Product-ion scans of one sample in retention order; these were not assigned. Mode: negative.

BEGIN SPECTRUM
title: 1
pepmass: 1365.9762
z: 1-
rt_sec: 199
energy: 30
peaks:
[1117.831,999]
[295.506,804]
[191.013,958]
[145.060,850]
[91.807,946]
[60.164,585]
[55.708,712]
END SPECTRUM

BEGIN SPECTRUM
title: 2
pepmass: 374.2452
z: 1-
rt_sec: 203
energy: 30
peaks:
[374.245,999]
[329.047,34]
[155.014,12]
[138.832,8]
[102.017,6]
[96.993,8]
END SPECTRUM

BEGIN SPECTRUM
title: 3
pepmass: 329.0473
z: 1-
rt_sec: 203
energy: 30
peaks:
[329.046,488]
[309.040,416]
[231.012,999]
[211.006,659]
[175.021,200]
[163.005,142]
[155.014,787]
[153.019,94]
[152.984,434]
[133.013,157]
[105.018,382]
[96.992,746]
[94.997,144]
[61.988,94]
END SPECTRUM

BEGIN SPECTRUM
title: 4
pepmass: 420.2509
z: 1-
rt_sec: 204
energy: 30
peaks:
[374.245,999]
END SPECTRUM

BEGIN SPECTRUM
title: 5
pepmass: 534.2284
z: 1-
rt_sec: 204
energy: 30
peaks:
[158.975,394]
[115.921,999]
[100.933,41]
END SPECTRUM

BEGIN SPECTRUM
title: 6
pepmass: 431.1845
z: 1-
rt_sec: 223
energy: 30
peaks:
[351.939,999]
[185.751,967]
[133.688,755]
[75.170,838]
END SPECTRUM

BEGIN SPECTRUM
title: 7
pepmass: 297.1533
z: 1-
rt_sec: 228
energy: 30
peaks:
[297.153,999]
[249.768,12]
[183.012,92]
[139.925,10]
[123.895,11]
END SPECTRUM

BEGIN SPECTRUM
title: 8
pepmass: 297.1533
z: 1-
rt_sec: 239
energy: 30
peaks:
[297.153,999]
[183.012,90]
END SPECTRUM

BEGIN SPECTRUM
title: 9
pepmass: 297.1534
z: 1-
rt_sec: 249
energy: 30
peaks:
[297.153,999]
[284.257,10]
[184.018,11]
[183.012,46]
END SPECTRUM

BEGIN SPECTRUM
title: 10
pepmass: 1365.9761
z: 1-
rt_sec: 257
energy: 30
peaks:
[629.634,906]
[530.195,872]
[308.812,999]
[299.120,894]
[122.053,730]
END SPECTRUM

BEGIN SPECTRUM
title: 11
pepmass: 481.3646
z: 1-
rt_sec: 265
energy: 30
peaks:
[435.358,931]
[321.603,779]
[321.097,999]
[236.601,763]
[212.990,715]
[133.575,730]
[121.753,751]
[84.621,806]
[83.828,717]
[81.184,745]
END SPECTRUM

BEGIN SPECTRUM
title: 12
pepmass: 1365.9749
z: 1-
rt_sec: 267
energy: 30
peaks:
[779.016,874]
[596.817,999]
[394.406,962]
[239.563,854]
[233.479,838]
[140.685,738]
[92.814,815]
[91.806,999]
[81.840,673]
[65.455,714]
END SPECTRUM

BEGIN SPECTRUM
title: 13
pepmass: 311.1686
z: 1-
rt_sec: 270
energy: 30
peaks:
[311.169,999]
[183.012,112]
END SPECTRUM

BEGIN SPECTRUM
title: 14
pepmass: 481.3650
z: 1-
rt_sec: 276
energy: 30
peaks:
[253.218,999]
[224.842,159]
END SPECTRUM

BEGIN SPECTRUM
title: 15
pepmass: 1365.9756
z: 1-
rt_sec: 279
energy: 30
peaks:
[1138.113,999]
[758.463,848]
[503.284,828]
[211.229,854]
[85.879,611]
[56.955,699]
END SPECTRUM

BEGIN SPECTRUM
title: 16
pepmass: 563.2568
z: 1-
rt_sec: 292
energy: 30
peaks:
[563.255,165]
[456.064,30]
[357.089,615]
[278.221,141]
[277.217,65]
[195.841,31]
[106.895,31]
[96.970,267]
[78.959,999]
END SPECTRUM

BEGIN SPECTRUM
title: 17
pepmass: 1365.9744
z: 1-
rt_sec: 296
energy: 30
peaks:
[1179.223,948]
[953.751,999]
[885.738,963]
[548.315,965]
[524.374,997]
[457.921,911]
[337.966,815]
[148.952,805]
[97.049,789]
[91.103,725]
[90.027,844]
END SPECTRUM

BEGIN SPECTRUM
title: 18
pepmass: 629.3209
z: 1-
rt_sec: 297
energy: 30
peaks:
[178.197,42]
[101.965,31]
[88.038,36]
[61.988,999]
END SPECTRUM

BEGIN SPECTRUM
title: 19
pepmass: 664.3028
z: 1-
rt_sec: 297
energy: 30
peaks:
[96.970,999]
[96.960,150]
[78.959,287]
END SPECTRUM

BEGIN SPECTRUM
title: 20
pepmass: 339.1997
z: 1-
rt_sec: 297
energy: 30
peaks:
[339.200,999]
[195.207,25]
[183.012,24]
[111.989,21]
[80.088,15]
[55.900,16]
END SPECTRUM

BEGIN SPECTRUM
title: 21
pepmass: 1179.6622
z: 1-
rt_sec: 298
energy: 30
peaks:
[560.637,104]
[552.308,849]
[536.163,112]
[436.653,105]
[327.234,999]
[283.244,224]
[242.080,120]
[149.857,92]
[134.827,95]
[67.980,92]
END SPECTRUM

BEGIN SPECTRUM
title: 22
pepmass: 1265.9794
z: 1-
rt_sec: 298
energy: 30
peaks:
[1084.933,999]
[90.905,781]
[68.910,793]
[63.057,731]
END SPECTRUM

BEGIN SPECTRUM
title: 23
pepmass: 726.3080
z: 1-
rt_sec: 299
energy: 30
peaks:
[721.273,49]
[477.188,44]
[260.183,34]
[158.976,361]
[130.983,86]
[115.921,999]
[110.933,37]
[93.118,33]
END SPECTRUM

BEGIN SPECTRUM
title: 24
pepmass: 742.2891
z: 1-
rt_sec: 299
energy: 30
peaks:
[407.483,37]
[374.072,35]
[305.909,34]
[248.926,41]
[174.956,999]
[146.961,627]
END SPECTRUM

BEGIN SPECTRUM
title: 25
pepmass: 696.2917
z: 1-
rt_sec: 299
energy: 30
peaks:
[552.307,319]
[541.583,153]
[514.998,165]
[327.233,646]
[283.244,183]
[273.034,137]
[128.959,999]
[128.035,148]
[61.988,142]
END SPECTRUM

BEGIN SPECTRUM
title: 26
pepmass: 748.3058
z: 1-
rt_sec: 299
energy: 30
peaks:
[656.107,64]
[180.900,59]
[136.910,89]
[112.986,999]
[96.970,105]
[86.960,43]
[58.968,37]
END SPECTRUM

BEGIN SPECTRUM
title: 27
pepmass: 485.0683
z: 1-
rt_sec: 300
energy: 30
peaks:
[387.034,999]
[367.027,349]
[364.031,234]
[307.010,253]
[248.989,779]
[240.998,354]
[106.138,195]
[63.898,153]
END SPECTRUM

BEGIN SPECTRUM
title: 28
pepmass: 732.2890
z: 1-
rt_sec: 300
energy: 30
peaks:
[681.186,53]
[575.017,51]
[529.084,63]
[513.510,56]
[399.446,55]
[242.810,47]
[164.957,378]
[164.928,52]
[139.823,50]
[132.821,42]
[96.970,999]
[78.959,49]
[50.078,40]
END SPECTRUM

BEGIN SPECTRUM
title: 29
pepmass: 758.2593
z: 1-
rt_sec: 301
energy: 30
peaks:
[652.236,67]
[501.022,62]
[190.928,104]
[146.939,999]
[102.949,396]
[78.959,89]
END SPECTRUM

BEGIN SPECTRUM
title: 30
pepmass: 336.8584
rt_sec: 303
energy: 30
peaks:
[176.327,958]
[173.837,952]
[100.671,875]
[77.845,822]
[71.500,999]
[70.250,851]
[59.804,935]
[53.590,764]
END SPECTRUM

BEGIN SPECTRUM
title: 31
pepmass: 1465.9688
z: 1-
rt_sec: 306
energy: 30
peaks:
[1218.419,999]
[477.503,982]
[197.895,706]
[83.967,659]
END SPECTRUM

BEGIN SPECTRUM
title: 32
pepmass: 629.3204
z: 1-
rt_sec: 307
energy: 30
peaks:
[524.766,37]
[370.334,33]
[61.988,999]
END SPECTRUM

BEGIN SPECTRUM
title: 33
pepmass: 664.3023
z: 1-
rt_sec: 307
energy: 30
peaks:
[208.769,31]
[96.969,999]
[96.960,139]
[78.959,284]
END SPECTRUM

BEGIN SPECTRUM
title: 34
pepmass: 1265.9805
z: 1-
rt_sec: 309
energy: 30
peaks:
[920.895,999]
[464.015,830]
[126.015,807]
[108.102,910]
[106.013,804]
[87.092,737]
[54.895,607]
END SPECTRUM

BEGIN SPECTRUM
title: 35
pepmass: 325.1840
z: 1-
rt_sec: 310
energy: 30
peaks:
[325.184,999]
[183.012,94]
END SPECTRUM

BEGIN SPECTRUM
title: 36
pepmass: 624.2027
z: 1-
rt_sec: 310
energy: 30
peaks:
[620.436,209]
[418.828,234]
[385.980,222]
[315.759,197]
[291.705,182]
[287.711,206]
[232.075,245]
[196.895,438]
[179.893,324]
[157.050,171]
[152.996,999]
[141.960,181]
[115.921,218]
[78.959,972]
END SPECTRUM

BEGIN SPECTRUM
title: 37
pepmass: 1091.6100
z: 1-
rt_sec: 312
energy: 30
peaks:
[881.083,149]
[524.279,850]
[486.469,154]
[327.234,999]
[283.243,693]
[276.967,146]
[221.812,144]
[126.952,134]
[83.026,125]
END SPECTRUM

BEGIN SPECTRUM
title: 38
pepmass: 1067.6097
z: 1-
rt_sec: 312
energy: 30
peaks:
[907.951,72]
[852.595,71]
[682.135,94]
[661.832,67]
[610.730,66]
[598.407,70]
[524.280,735]
[328.235,114]
[327.232,999]
[283.243,544]
[214.049,77]
[100.953,73]
END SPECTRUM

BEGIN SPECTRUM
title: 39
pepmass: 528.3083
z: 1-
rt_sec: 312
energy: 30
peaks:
[528.314,62]
[332.757,60]
[303.233,999]
[253.216,57]
[249.200,50]
[242.077,60]
END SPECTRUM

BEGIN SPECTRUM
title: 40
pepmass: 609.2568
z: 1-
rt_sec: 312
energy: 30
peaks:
[524.279,311]
[384.860,135]
[327.234,890]
[300.962,153]
[283.242,296]
[229.050,124]
[161.902,118]
[114.060,151]
[76.083,122]
[75.918,113]
[65.981,103]
[61.988,999]
[56.062,102]
[53.965,120]
END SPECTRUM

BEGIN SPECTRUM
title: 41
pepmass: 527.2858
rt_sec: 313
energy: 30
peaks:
[527.286,497]
[330.244,999]
[329.239,483]
[328.238,445]
[327.232,320]
[285.250,235]
[284.245,423]
[216.054,280]
[165.043,196]
[78.959,177]
[77.043,201]
[67.064,206]
[61.009,203]
END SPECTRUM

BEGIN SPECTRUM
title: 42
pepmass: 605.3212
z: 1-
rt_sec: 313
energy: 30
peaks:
[332.328,37]
[308.803,31]
[61.988,999]
END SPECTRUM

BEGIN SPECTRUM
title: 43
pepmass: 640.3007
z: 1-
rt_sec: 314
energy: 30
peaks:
[580.312,41]
[539.031,38]
[437.408,37]
[437.116,48]
[327.234,147]
[291.281,37]
[259.260,39]
[256.713,33]
[243.737,32]
[168.042,38]
[96.970,999]
[96.960,168]
[78.959,244]
END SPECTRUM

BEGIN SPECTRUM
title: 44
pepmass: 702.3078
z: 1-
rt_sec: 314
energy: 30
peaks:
[363.996,57]
[259.936,58]
[218.971,62]
[207.940,56]
[158.976,365]
[115.921,999]
[70.075,50]
END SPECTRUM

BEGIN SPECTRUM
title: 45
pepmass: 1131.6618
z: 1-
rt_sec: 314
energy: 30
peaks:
[1111.797,184]
[1013.024,161]
[860.169,172]
[580.936,150]
[549.670,151]
[528.312,912]
[513.466,137]
[336.055,136]
[303.233,999]
[284.913,130]
[281.218,126]
[190.204,158]
[169.097,148]
[132.988,120]
END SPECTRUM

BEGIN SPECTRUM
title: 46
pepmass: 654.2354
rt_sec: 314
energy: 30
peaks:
[611.329,109]
[608.233,999]
[507.320,101]
[447.158,117]
[298.001,190]
[196.038,577]
[191.099,73]
[180.938,89]
[164.926,301]
[85.041,70]
[78.959,596]
[71.950,68]
[62.015,86]
[53.025,54]
END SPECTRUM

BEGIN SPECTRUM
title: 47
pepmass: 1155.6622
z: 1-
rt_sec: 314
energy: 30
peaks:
[552.308,578]
[528.308,546]
[393.857,270]
[303.234,999]
[128.969,252]
[108.928,268]
END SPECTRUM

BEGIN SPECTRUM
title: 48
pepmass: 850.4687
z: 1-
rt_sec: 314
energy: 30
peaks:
[605.547,31]
[325.185,999]
END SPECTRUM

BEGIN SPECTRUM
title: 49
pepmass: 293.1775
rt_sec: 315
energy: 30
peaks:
[293.179,999]
[249.185,63]
[236.105,414]
[233.009,92]
[221.155,417]
[220.147,173]
[193.159,97]
[192.116,21]
[96.960,373]
END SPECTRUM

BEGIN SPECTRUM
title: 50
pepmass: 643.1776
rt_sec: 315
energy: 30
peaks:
[607.199,999]
[553.849,477]
[234.240,528]
[204.924,885]
[196.896,616]
[179.892,531]
[78.959,653]
END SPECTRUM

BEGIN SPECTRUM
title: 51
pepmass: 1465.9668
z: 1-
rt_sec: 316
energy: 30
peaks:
[1430.970,999]
[1329.954,844]
[428.715,758]
[279.882,690]
[159.805,743]
[96.004,667]
END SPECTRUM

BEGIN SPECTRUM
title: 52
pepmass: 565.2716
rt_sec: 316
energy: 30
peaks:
[565.273,312]
[463.555,66]
[440.511,51]
[357.089,985]
[338.367,58]
[290.348,50]
[280.237,531]
[279.233,451]
[249.038,55]
[189.026,54]
[96.970,326]
[85.981,48]
[78.959,999]
[57.920,47]
END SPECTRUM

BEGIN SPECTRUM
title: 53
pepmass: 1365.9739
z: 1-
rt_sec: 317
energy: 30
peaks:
[661.320,999]
[394.109,908]
[325.880,899]
[134.089,736]
END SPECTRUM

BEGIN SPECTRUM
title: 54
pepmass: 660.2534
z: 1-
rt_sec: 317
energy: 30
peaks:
[585.168,145]
[568.894,170]
[524.274,739]
[395.090,147]
[344.663,176]
[327.234,999]
[296.972,133]
[283.242,496]
[166.024,135]
[153.888,137]
[116.929,758]
[54.931,118]
[51.982,117]
END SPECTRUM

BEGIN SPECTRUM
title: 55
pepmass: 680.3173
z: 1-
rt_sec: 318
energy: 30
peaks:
[649.873,85]
[435.516,82]
[339.687,84]
[224.255,76]
[172.814,78]
[129.857,67]
[112.985,999]
[105.902,85]
[98.030,79]
[72.084,59]
END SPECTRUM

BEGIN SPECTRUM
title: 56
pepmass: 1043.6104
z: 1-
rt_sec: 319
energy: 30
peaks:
[737.385,221]
[537.321,182]
[524.276,719]
[483.502,181]
[458.780,203]
[327.233,999]
[283.243,342]
[129.876,204]
[95.947,174]
[77.073,166]
[61.979,135]
END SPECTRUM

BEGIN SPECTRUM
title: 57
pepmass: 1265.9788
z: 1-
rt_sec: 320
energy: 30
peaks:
[1114.787,999]
[834.077,893]
[201.781,842]
[147.990,807]
END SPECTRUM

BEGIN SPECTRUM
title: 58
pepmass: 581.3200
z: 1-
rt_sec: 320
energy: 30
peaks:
[279.233,43]
[194.783,35]
[61.988,999]
END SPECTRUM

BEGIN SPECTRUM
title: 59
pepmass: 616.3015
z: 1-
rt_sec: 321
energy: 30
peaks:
[570.801,45]
[552.956,36]
[504.736,42]
[330.247,55]
[329.251,56]
[220.228,34]
[181.967,37]
[96.970,999]
[96.960,134]
[91.869,38]
[78.959,288]
END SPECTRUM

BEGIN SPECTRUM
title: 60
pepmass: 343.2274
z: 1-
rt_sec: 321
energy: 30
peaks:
[310.253,999]
[161.134,987]
[67.978,919]
[65.902,897]
[58.910,836]
END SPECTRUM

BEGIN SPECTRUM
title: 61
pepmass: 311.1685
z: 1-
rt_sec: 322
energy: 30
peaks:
[311.169,999]
[183.012,73]
END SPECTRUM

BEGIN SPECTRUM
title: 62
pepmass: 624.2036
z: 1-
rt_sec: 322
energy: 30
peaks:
[624.202,162]
[581.737,162]
[581.586,145]
[576.826,139]
[414.002,164]
[332.191,133]
[245.929,139]
[235.919,152]
[204.924,164]
[196.894,465]
[196.039,221]
[179.892,197]
[152.996,556]
[78.959,999]
END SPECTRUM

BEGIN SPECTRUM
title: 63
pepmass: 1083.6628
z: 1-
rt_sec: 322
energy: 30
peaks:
[1042.183,65]
[954.914,60]
[504.309,274]
[379.690,55]
[279.233,999]
[155.955,54]
END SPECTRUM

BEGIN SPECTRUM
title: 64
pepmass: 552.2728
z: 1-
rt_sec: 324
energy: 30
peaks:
[520.066,88]
[327.234,999]
[312.734,87]
[283.243,452]
[196.038,161]
[195.958,91]
[140.012,486]
[78.959,132]
[69.949,70]
[59.014,71]
END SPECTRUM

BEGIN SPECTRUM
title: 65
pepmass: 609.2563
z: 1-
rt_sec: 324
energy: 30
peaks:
[524.278,810]
[520.540,519]
[425.449,521]
[327.234,910]
[238.170,473]
[203.795,573]
[185.100,431]
[155.833,497]
[118.901,459]
[78.959,800]
[62.983,365]
[61.988,999]
END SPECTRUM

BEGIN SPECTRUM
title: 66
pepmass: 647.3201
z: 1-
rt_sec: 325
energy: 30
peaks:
[647.319,592]
[506.024,107]
[502.702,118]
[502.609,107]
[361.233,110]
[357.324,110]
[331.267,642]
[315.049,143]
[241.012,230]
[170.907,119]
[152.996,999]
[78.959,139]
[74.075,85]
END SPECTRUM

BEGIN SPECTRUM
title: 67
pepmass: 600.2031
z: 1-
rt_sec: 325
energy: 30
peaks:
[497.407,253]
[235.919,234]
[196.895,308]
[191.017,211]
[179.893,300]
[152.996,999]
[141.961,245]
[138.957,191]
[78.959,731]
END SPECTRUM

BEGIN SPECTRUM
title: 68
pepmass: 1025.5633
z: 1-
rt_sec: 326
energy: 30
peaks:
[537.510,145]
[524.278,551]
[500.277,188]
[327.231,196]
[321.992,110]
[303.234,999]
[283.241,143]
[222.916,117]
[143.954,121]
END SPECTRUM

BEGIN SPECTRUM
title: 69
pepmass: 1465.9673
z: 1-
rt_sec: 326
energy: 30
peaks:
[694.565,921]
[681.872,968]
[414.745,866]
[406.959,999]
[308.704,882]
[159.872,720]
[117.085,780]
END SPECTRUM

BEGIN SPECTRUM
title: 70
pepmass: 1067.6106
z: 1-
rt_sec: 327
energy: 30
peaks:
[761.063,670]
[553.835,649]
[303.233,999]
[264.265,693]
[196.036,823]
[135.943,528]
[58.963,421]
END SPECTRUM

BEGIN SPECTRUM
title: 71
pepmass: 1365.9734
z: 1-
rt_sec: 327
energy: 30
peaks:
[369.820,681]
[331.575,648]
[315.644,574]
[129.311,564]
[91.808,999]
[77.334,499]
[67.179,533]
[53.890,436]
END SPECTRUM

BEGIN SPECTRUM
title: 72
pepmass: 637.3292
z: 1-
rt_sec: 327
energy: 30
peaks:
[637.329,314]
[619.317,123]
[357.089,884]
[304.236,78]
[284.329,53]
[96.970,196]
[96.872,50]
[78.959,999]
[59.041,41]
[50.977,41]
END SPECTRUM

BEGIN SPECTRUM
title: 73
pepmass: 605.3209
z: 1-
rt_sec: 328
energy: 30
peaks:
[534.039,88]
[397.478,97]
[353.701,87]
[170.833,85]
[69.919,68]
[61.988,999]
END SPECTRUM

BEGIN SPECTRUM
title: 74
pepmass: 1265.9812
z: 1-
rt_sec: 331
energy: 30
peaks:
[1148.673,826]
[1109.690,804]
[1028.264,893]
[754.689,999]
[628.933,852]
[236.951,649]
END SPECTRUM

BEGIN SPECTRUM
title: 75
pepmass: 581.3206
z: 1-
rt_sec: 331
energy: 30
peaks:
[566.062,33]
[279.233,57]
[61.988,999]
END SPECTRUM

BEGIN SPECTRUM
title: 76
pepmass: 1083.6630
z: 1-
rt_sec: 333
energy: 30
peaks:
[939.469,67]
[629.129,67]
[548.084,73]
[504.309,821]
[407.765,53]
[290.940,51]
[279.233,999]
[165.055,51]
[58.944,42]
END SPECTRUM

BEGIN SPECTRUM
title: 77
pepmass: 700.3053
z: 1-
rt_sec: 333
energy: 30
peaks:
[474.805,60]
[315.326,58]
[140.060,62]
[112.985,999]
[96.969,106]
[53.021,53]
END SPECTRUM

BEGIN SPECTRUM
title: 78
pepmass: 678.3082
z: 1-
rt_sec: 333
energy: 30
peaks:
[392.989,41]
[231.983,41]
[202.188,30]
[158.976,532]
[142.993,36]
[130.983,46]
[115.921,999]
END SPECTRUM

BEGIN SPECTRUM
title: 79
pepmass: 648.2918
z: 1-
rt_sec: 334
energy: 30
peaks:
[504.310,558]
[426.708,159]
[348.682,138]
[344.007,131]
[279.232,999]
[172.072,135]
[130.121,141]
[128.959,204]
[99.978,100]
END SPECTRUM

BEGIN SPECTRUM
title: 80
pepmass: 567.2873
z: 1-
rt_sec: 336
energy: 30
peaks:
[567.287,472]
[507.316,167]
[357.091,372]
[282.242,91]
[281.239,330]
[280.237,458]
[279.233,245]
[215.129,37]
[96.969,205]
[78.959,999]
[56.921,36]
END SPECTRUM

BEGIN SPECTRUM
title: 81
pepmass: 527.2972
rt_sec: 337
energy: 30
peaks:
[527.289,93]
[473.086,53]
[467.297,213]
[378.290,62]
[339.200,75]
[330.252,999]
[329.248,389]
[270.232,57]
[242.221,356]
[241.218,408]
[78.901,43]
[77.985,49]
END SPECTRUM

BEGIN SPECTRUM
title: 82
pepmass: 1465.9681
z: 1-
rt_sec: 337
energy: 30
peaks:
[1328.361,882]
[866.379,999]
[849.702,882]
[741.290,913]
[469.438,864]
[297.268,773]
[211.004,800]
[87.947,775]
END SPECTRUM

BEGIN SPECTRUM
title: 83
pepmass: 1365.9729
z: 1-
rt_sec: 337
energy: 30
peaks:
[1242.405,999]
[527.385,877]
[173.931,798]
[110.006,759]
END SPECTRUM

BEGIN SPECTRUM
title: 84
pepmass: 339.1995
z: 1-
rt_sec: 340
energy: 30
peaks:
[339.200,999]
[183.012,79]
[84.802,11]
END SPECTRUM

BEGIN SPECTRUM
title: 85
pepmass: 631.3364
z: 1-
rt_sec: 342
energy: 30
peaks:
[342.878,45]
[329.249,58]
[61.988,999]
[50.010,36]
END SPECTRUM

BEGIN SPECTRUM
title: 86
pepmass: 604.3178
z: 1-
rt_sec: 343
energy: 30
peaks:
[554.318,330]
[329.250,999]
[285.255,149]
[225.015,101]
[140.007,98]
[86.919,91]
END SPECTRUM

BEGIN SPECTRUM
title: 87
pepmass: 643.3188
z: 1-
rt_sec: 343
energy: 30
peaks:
[643.319,398]
[631.271,41]
[581.488,43]
[539.302,41]
[517.354,41]
[477.398,46]
[447.539,39]
[357.089,445]
[137.969,37]
[106.079,36]
[96.970,209]
[78.959,999]
END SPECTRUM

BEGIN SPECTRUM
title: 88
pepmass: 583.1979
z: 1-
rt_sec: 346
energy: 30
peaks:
[583.193,999]
[236.926,273]
[235.917,132]
[196.895,305]
[180.900,146]
[179.892,146]
[152.996,234]
[118.853,136]
[116.929,159]
[115.921,541]
[78.959,597]
[75.887,144]
[62.936,118]
END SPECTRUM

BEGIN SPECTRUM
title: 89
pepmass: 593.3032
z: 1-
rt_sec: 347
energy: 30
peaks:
[593.305,415]
[431.338,55]
[357.090,346]
[312.199,57]
[305.246,57]
[281.248,62]
[155.071,43]
[96.970,223]
[78.959,999]
[73.985,44]
[61.988,48]
[53.004,35]
END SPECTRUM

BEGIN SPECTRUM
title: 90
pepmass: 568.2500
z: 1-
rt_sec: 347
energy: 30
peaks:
[484.275,52]
[483.274,437]
[303.235,58]
[255.233,999]
[227.032,43]
[152.996,223]
[120.996,31]
[78.959,67]
[61.988,33]
END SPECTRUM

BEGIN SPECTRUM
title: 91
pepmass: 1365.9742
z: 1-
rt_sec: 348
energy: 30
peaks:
[837.872,999]
[576.683,911]
[567.669,896]
[554.248,926]
[330.047,738]
END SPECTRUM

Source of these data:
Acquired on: Thermo Q Exactive Orbitrap
Run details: method: negative mode; run type: pooled QC; chromatography: Reversed phase; Imtakt Cadenza CD-C18 (150 x 2.1mm, 3um); material: Heart; sample source: Heart
Project: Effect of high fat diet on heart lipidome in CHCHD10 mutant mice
